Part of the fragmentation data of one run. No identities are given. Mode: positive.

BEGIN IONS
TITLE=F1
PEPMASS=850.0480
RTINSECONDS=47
340.934 26
438.967 30
543.929 28
693.993 33
719.432 33
774.569 31
792.822 31
807.999 100
808.995 45
847.958 28
END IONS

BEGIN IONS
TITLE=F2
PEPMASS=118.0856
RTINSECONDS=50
102.054 14
118.085 100
END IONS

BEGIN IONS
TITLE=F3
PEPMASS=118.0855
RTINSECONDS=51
98.955 29
118.086 100
END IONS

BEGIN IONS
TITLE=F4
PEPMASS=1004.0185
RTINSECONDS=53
140.072 50
431.944 29
650.995 35
680.931 30
690.854 40
741.291 32
766.677 32
922.025 26
943.993 100
944.990 29
END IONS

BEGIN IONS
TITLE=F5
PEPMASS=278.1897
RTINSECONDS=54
90.973 43
124.087 38
149.026 100
195.097 47
203.023 44
205.079 37
213.113 47
217.107 47
233.133 66
250.868 41
END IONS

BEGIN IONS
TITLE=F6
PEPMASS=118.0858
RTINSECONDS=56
116.963 12
117.087 22
118.087 100
118.131 8
END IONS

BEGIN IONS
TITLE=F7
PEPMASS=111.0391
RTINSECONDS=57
82.952 30
87.007 100
88.025 53
88.090 26
END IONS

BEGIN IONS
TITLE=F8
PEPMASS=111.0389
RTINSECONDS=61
90.526 59
91.309 8
98.512 100
107.517 40
111.039 57
END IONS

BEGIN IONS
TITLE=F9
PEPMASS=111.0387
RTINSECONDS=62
90.526 35
98.408 22
98.513 100
99.012 36
99.530 36
END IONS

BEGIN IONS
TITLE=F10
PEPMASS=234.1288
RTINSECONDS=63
113.964 100
137.138 9
153.087 88
155.076 87
171.988 49
197.012 69
199.113 65
207.071 88
219.130 38
END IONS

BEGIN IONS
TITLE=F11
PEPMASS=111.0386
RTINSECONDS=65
77.045 60
77.999 95
88.020 100
96.007 83
99.012 63
END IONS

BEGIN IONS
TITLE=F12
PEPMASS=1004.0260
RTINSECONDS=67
143.057 37
176.977 35
428.945 31
803.892 24
827.973 29
856.308 26
882.106 39
922.022 25
943.988 100
944.979 54
END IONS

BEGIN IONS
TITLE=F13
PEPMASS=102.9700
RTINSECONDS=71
79.013 58
88.021 100
END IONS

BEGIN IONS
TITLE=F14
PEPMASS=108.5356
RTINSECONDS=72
77.788 5
90.945 42
96.009 42
97.513 34
98.511 100
104.246 61
105.013 51
106.735 6
END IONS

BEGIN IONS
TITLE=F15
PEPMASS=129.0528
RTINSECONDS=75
98.510 100
98.530 28
101.036 6
114.537 73
129.050 33
END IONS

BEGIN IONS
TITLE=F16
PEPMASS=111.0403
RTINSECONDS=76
74.979 36
77.997 46
82.093 17
87.004 100
88.025 53
96.009 55
99.014 58
99.950 25
102.032 46
109.033 50
END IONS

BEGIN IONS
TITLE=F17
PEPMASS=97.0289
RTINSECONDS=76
97.026 100
97.062 18
END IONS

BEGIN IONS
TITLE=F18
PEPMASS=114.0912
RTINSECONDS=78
91.543 51
97.011 12
114.089 100
END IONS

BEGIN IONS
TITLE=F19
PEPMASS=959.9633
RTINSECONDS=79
301.913 16
494.050 14
692.302 13
712.999 12
736.659 13
820.177 14
836.741 12
854.569 14
957.984 17
959.969 100
END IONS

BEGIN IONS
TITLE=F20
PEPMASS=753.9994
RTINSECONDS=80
80.946 41
228.897 62
343.969 42
543.265 49
543.960 43
559.918 42
648.233 38
711.963 42
713.957 100
749.768 43
END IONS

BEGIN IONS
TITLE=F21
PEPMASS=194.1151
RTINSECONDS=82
102.018 64
120.989 88
134.935 61
135.120 94
148.973 100
157.918 39
169.963 47
177.930 17
END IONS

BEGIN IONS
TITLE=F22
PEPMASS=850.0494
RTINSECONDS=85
199.987 19
299.930 17
431.027 21
452.083 28
544.944 24
670.303 18
807.999 100
808.992 35
810.011 22
850.042 27
END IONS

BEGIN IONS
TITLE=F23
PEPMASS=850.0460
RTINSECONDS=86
118.124 33
176.010 32
299.930 28
675.952 30
808.002 100
808.136 39
808.995 36
810.000 31
810.992 33
850.043 40
END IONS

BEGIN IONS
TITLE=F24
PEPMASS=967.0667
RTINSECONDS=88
327.003 30
663.716 24
675.976 24
779.217 23
790.005 24
807.000 28
820.992 27
897.535 35
922.016 100
923.021 42
END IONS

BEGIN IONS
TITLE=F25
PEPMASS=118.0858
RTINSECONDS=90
99.960 32
118.086 100
END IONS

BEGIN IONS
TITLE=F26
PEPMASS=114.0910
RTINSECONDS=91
113.055 46
113.072 88
114.092 100
END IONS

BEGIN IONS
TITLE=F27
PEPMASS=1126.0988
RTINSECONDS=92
188.069 100
205.098 54
206.102 24
223.982 23
319.931 21
922.019 58
930.413 23
943.990 23
977.968 25
1076.144 21
END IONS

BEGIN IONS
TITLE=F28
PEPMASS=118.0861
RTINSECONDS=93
113.964 12
118.086 100
END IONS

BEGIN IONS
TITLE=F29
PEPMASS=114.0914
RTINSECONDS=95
87.186 10
114.092 100
END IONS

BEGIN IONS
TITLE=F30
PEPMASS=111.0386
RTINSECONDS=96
87.001 78
88.008 62
88.021 48
95.871 6
96.009 100
96.034 92
99.013 63
101.897 68
105.013 77
111.042 72
END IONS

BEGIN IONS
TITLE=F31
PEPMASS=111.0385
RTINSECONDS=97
78.847 35
88.024 44
90.527 100
98.514 45
99.014 71
99.533 99
99.569 10
109.522 17
END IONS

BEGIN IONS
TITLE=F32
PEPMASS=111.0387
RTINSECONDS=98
74.976 48
79.015 100
87.004 61
87.982 84
88.021 71
93.917 17
97.030 90
99.012 56
108.018 35
END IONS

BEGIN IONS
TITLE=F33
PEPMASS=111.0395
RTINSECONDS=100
74.974 43
79.017 41
87.004 100
88.023 52
89.127 35
98.012 42
100.026 49
100.087 12
END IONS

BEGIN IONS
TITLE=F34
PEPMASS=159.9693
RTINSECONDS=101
97.967 24
99.964 42
100.073 42
100.932 56
113.961 30
130.970 39
131.973 49
141.961 100
142.952 23
159.968 91
END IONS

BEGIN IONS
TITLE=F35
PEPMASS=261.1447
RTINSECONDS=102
127.117 67
130.050 39
132.102 100
132.123 61
170.119 40
198.112 49
199.110 42
200.118 38
233.151 44
244.120 59
END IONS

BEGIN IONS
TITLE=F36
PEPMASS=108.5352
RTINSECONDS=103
79.017 43
87.697 28
97.515 43
98.510 100
100.014 44
100.028 34
END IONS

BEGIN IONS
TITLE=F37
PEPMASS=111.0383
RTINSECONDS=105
88.025 99
96.007 100
99.010 90
END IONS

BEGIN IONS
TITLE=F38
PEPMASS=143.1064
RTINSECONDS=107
83.027 74
101.068 56
102.976 63
107.086 61
124.972 63
125.095 100
125.990 49
126.996 30
END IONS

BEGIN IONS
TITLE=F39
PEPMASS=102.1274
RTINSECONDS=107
79.015 40
84.961 30
88.022 100
97.027 41
99.944 13
102.127 59
END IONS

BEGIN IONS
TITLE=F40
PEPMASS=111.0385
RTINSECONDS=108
88.023 60
96.009 100
111.037 88
END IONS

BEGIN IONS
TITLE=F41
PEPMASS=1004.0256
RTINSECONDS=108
490.187 50
613.929 43
703.055 39
721.891 39
922.009 37
943.654 37
943.994 59
944.996 100
945.144 33
948.949 44
END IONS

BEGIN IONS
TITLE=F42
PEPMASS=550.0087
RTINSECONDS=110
113.964 49
116.965 46
294.004 51
389.037 47
466.941 46
470.996 50
525.993 53
526.984 100
527.491 52
538.577 44
END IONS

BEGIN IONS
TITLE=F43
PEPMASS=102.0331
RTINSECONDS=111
79.019 38
84.960 21
85.031 58
88.023 47
97.028 100
END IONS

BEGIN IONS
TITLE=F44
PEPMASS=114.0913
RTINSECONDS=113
97.066 15
114.090 100
END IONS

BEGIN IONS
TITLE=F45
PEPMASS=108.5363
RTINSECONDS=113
87.004 52
96.013 100
97.022 67
100.030 41
END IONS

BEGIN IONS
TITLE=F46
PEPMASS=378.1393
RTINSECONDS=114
144.060 37
156.075 60
161.056 52
197.903 58
199.056 100
201.065 50
232.075 47
236.062 50
249.076 53
359.251 47
END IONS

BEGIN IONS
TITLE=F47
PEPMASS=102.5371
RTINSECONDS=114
79.017 100
97.032 92
END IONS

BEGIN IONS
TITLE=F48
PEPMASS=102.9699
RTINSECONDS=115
85.027 78
88.022 100
97.026 84
END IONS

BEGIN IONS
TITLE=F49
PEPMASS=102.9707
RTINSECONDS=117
88.023 100
100.105 9
END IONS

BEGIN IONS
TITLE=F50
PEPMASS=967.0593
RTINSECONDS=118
573.557 20
675.072 21
717.913 29
767.448 29
784.174 20
852.856 19
859.918 29
922.014 100
923.025 29
952.812 20
END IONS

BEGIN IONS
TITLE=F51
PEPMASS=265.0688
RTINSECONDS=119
140.989 49
168.972 19
175.146 46
206.125 55
221.026 15
221.070 44
222.035 35
225.034 45
246.938 47
265.070 100
END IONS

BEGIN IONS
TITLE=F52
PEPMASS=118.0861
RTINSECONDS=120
101.058 14
118.086 100
END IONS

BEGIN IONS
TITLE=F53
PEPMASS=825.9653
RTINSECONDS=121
245.892 36
252.932 35
267.950 34
581.934 37
657.050 31
680.024 44
694.009 30
736.935 36
748.741 33
825.967 100
END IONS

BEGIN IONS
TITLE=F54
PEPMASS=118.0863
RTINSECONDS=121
80.930 20
118.087 100
END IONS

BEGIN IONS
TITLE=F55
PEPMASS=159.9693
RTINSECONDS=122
85.060 44
97.969 100
102.970 46
119.981 51
137.056 51
137.989 39
138.990 56
141.957 47
143.996 53
159.972 57
END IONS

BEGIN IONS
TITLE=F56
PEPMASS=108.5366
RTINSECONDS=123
81.963 91
86.007 100
87.002 86
END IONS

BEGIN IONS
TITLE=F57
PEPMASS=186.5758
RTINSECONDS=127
128.955 29
142.129 30
150.104 33
157.048 28
165.041 61
166.063 66
175.066 100
178.071 33
181.127 29
184.073 38
END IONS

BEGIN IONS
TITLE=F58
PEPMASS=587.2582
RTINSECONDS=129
168.066 49
184.057 59
202.049 51
275.160 93
298.143 59
309.144 62
313.107 95
455.156 67
501.185 51
587.263 100
END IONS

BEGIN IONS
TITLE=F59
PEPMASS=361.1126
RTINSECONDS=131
155.084 48
163.075 100
163.105 60
172.907 53
181.050 71
182.051 47
183.055 55
210.076 45
300.981 51
314.067 43
END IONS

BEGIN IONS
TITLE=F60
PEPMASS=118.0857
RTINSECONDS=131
116.066 23
118.087 100
END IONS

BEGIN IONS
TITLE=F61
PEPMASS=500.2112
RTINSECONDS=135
137.060 100
149.065 37
182.088 29
285.111 26
285.168 27
287.125 30
299.944 24
312.979 37
349.135 35
458.496 39
END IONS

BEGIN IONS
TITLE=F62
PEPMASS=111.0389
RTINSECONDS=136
82.023 63
87.007 73
88.025 66
96.007 26
99.014 100
99.066 26
105.015 85
END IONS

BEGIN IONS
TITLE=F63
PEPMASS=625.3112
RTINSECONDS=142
200.085 29
265.065 23
279.141 24
325.101 23
326.152 22
368.179 23
404.143 29
493.286 24
508.276 23
625.314 100
END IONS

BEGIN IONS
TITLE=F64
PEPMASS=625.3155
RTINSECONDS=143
197.046 15
319.142 13
338.117 14
407.202 14
468.979 12
590.302 13
607.302 17
610.304 12
622.035 13
625.313 100
END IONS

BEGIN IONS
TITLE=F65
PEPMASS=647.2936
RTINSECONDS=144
151.072 28
260.117 25
261.051 25
269.131 26
301.126 30
371.049 26
435.205 35
593.116 25
645.574 24
647.298 100
END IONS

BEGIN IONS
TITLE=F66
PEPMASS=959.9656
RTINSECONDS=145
204.032 50
414.038 43
541.113 41
617.278 65
630.715 38
706.079 43
713.933 62
769.261 43
957.988 50
959.961 100
END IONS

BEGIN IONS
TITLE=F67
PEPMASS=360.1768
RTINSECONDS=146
156.083 22
163.074 100
169.096 22
247.129 21
253.096 19
272.138 23
280.142 26
289.133 27
301.140 26
331.208 23
END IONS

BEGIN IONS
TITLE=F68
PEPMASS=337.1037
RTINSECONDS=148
80.949 46
89.063 59
128.105 41
170.147 35
171.009 47
174.014 48
197.046 41
275.058 37
317.178 35
337.100 100
END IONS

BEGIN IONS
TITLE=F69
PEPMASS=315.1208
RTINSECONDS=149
126.956 47
149.061 100
150.060 58
152.947 57
202.041 39
254.899 38
273.113 43
274.923 36
275.068 41
279.081 41
END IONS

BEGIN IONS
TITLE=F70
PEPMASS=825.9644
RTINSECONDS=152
244.900 20
266.880 21
406.969 25
456.064 26
545.951 20
547.053 20
579.949 21
605.682 22
798.125 22
825.954 100
END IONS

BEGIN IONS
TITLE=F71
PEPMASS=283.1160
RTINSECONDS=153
109.085 34
145.061 45
181.084 27
183.096 28
212.121 29
219.153 37
231.137 32
240.225 32
265.144 34
283.113 100
END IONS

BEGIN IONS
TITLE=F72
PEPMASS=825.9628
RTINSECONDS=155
167.919 34
245.890 41
246.988 29
266.900 29
300.929 30
374.073 27
467.200 29
484.124 28
824.345 33
825.969 100
END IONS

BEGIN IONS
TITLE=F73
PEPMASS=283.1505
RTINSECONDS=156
138.138 32
162.100 31
168.090 29
242.907 36
245.164 29
247.095 39
251.088 35
265.143 35
271.040 39
283.151 100
END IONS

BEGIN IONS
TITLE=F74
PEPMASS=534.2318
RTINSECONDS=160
137.072 44
201.093 48
221.061 52
237.083 40
271.099 100
272.099 38
281.161 39
310.130 46
360.235 58
499.203 44
END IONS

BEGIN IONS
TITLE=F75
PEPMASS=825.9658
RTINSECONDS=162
225.096 18
271.122 22
335.899 33
489.925 19
545.956 17
581.937 24
667.321 23
693.949 20
728.165 17
825.961 100
END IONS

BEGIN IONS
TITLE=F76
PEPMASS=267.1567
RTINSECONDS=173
111.079 34
136.982 43
209.121 35
224.092 34
232.114 43
233.157 34
249.120 34
251.186 65
260.082 40
267.155 100
END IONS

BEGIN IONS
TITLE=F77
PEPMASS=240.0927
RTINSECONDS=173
128.036 67
128.105 72
133.085 48
164.075 78
183.958 37
186.064 61
193.994 87
211.144 71
223.140 86
240.096 100
END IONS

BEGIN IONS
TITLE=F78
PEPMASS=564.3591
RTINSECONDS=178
88.049 40
167.068 41
184.076 49
220.117 41
247.160 47
339.094 39
395.478 51
489.123 60
520.269 52
564.360 100
END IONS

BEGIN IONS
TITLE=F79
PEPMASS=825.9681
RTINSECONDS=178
245.894 39
280.125 29
385.200 25
451.196 24
458.995 22
467.917 26
537.181 22
566.263 27
581.938 24
825.967 100
END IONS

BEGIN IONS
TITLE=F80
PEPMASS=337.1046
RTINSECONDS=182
133.085 40
161.092 36
163.035 34
179.107 40
242.114 34
284.078 40
318.220 36
319.290 36
335.225 47
337.108 100
END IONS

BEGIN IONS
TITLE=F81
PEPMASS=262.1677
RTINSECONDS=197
127.005 36
127.847 38
181.118 43
183.101 54
185.119 47
209.110 47
229.111 51
245.065 43
245.137 100
246.147 52
END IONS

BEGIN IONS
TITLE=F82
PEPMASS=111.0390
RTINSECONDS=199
79.015 100
86.889 49
87.004 82
88.023 92
94.050 65
96.007 76
97.005 68
97.030 95
99.012 89
108.015 68
END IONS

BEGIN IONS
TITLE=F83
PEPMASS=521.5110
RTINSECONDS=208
137.059 30
212.168 23
267.154 24
271.099 27
312.139 25
329.972 35
448.089 28
499.518 26
507.488 100
516.503 25
END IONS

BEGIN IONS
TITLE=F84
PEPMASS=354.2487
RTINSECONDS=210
85.062 28
87.045 30
103.077 60
129.091 23
132.055 28
147.102 50
235.159 31
332.367 27
337.219 41
354.248 100
END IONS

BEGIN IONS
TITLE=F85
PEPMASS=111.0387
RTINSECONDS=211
75.008 6
87.006 55
97.027 52
98.963 13
99.012 100
99.111 20
100.032 63
100.940 13
102.867 20
105.015 86
END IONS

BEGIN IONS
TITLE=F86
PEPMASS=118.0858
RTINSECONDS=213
102.056 20
118.087 100
END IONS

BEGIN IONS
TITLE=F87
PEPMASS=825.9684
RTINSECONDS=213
171.954 28
199.097 24
210.085 27
250.912 24
281.158 25
290.107 27
355.909 24
451.175 25
594.066 27
825.963 100
END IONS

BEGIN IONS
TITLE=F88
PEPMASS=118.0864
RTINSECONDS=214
117.053 14
118.085 100
118.166 8
END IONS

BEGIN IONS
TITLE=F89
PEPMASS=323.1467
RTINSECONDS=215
117.077 18
149.095 15
157.070 18
190.129 25
208.799 15
264.098 24
279.201 19
321.163 13
321.234 17
323.148 100
END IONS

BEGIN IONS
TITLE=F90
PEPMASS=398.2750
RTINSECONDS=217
97.064 21
103.074 20
129.115 24
133.083 23
174.122 25
266.128 20
335.145 21
338.106 21
340.186 23
398.277 100
END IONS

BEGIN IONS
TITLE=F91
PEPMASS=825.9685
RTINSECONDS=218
131.049 24
191.073 23
207.068 27
245.940 23
461.267 25
550.186 23
812.442 23
822.042 24
823.008 30
825.965 100
END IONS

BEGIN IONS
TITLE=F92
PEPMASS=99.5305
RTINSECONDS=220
80.939 40
90.292 21
90.528 44
99.532 100
END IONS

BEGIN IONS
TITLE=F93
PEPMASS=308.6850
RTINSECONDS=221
95.057 45
99.082 43
108.054 48
162.116 40
220.166 100
264.936 41
281.174 41
285.118 43
292.224 66
308.681 77
END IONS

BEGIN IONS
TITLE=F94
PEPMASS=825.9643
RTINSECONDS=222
194.044 54
246.882 59
247.895 76
266.903 51
313.106 51
338.099 50
340.923 48
480.109 56
617.285 51
825.970 100
END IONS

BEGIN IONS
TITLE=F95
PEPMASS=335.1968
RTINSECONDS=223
149.058 31
162.023 100
163.028 34
167.076 38
205.121 43
249.042 32
317.113 47
317.173 38
318.178 56
320.287 39
END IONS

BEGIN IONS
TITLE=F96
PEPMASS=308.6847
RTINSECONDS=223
95.080 38
99.042 37
116.017 37
133.071 37
158.078 42
161.132 37
179.051 39
211.161 37
292.221 100
300.691 49
END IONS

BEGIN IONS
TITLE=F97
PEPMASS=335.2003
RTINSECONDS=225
107.068 35
162.021 100
163.048 34
168.095 33
183.077 32
219.121 31
275.045 32
281.164 45
318.245 37
319.165 31
END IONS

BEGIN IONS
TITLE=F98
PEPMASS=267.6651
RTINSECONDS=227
95.086 50
125.093 41
144.009 65
161.100 41
163.030 45
186.916 52
216.149 100
230.149 52
259.130 42
259.151 55
END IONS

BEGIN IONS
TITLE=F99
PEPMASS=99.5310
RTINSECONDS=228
88.025 69
90.523 100
95.028 50
END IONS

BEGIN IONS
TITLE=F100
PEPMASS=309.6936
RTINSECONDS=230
85.031 69
109.116 60
147.099 100
162.023 97
192.140 56
214.080 52
221.180 62
258.175 57
264.968 77
273.178 54
END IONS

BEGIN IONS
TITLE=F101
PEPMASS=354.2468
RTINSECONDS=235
88.045 54
90.987 52
103.076 100
139.116 63
175.131 53
203.091 63
300.223 45
338.019 46
352.202 61
352.231 50
END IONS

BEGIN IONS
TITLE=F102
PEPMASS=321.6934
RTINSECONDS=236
97.064 50
145.097 54
162.020 100
162.113 60
219.194 64
222.065 50
225.087 54
277.218 65
303.102 50
307.245 51
END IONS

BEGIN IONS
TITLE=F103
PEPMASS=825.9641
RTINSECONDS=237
225.072 26
229.924 28
245.893 50
265.903 26
305.909 36
337.896 44
370.972 27
581.952 35
615.225 29
825.964 100
END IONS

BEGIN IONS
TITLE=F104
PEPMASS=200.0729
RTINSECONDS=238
91.054 75
155.014 100
155.039 19
155.983 52
156.023 33
158.962 41
176.985 31
183.152 34
189.072 42
200.069 81
END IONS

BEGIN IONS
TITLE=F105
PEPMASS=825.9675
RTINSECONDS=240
137.061 64
195.067 50
272.135 58
277.135 58
319.189 52
401.135 53
487.283 54
561.985 52
593.068 53
825.961 100
END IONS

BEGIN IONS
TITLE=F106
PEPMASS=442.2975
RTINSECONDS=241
107.091 26
143.102 26
179.099 21
227.066 25
233.069 22
241.165 25
267.195 34
291.226 21
409.234 21
442.301 100
END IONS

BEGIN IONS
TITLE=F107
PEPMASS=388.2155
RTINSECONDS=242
111.048 39
122.031 47
131.083 39
169.125 88
207.088 40
293.176 43
351.207 76
352.225 43
373.223 50
388.215 100
END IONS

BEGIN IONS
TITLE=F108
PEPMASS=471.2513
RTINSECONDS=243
81.071 24
139.061 23
140.052 23
144.008 22
255.146 24
309.151 66
357.147 100
358.150 27
419.244 24
471.252 66
END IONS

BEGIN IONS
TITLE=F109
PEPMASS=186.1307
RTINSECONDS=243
117.991 25
127.079 38
141.058 33
144.968 19
145.100 36
163.114 100
167.145 51
181.122 48
181.140 64
186.134 43
END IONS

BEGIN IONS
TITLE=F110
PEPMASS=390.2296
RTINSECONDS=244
89.069 57
99.091 55
136.120 64
151.111 57
154.171 59
251.196 89
252.203 62
269.212 100
302.120 57
373.227 71
END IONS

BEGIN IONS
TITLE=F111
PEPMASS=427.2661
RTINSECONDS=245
93.071 24
103.070 29
109.064 25
127.109 36
244.064 21
278.129 21
357.227 21
418.166 21
425.246 23
427.264 100
END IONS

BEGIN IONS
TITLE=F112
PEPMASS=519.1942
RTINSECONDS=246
109.064 20
203.068 17
224.941 21
225.947 19
229.068 18
264.001 22
427.263 18
475.200 20
493.097 18
519.196 100
END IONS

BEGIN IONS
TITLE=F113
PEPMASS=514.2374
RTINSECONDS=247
85.062 40
111.046 38
146.090 42
165.993 38
217.105 83
219.076 75
281.109 92
442.485 47
467.513 38
497.215 100
END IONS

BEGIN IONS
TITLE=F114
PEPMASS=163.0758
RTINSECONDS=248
75.022 46
84.958 30
105.033 100
106.036 52
116.948 27
127.088 12
137.052 33
143.998 28
161.059 32
163.078 93
END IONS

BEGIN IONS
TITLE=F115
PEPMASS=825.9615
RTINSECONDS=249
168.066 35
245.896 31
282.218 29
341.107 28
367.131 30
430.161 31
490.901 29
496.595 29
669.243 29
825.968 100
END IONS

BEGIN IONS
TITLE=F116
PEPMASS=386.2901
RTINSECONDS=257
99.081 22
129.057 15
153.065 18
223.168 21
229.140 15
309.196 15
325.196 15
351.203 23
384.273 100
386.289 44
END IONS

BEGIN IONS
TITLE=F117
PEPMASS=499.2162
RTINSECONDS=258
112.091 33
131.982 31
147.099 33
153.124 34
179.046 28
186.984 32
282.987 28
307.256 29
497.308 32
499.217 100
END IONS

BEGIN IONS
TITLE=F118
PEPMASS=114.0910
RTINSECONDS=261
113.072 17
114.091 100
END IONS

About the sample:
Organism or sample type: Homo sapiens
Mass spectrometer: maXis
Study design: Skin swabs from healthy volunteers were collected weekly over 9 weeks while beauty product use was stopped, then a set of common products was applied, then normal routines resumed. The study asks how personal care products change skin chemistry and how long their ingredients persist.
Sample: method: C18 positive ESI, maXis Q-TOF; treatment: personal products resumed; material: skin swab, Armpit; time: week 8; clinical group: healthy
Dataset: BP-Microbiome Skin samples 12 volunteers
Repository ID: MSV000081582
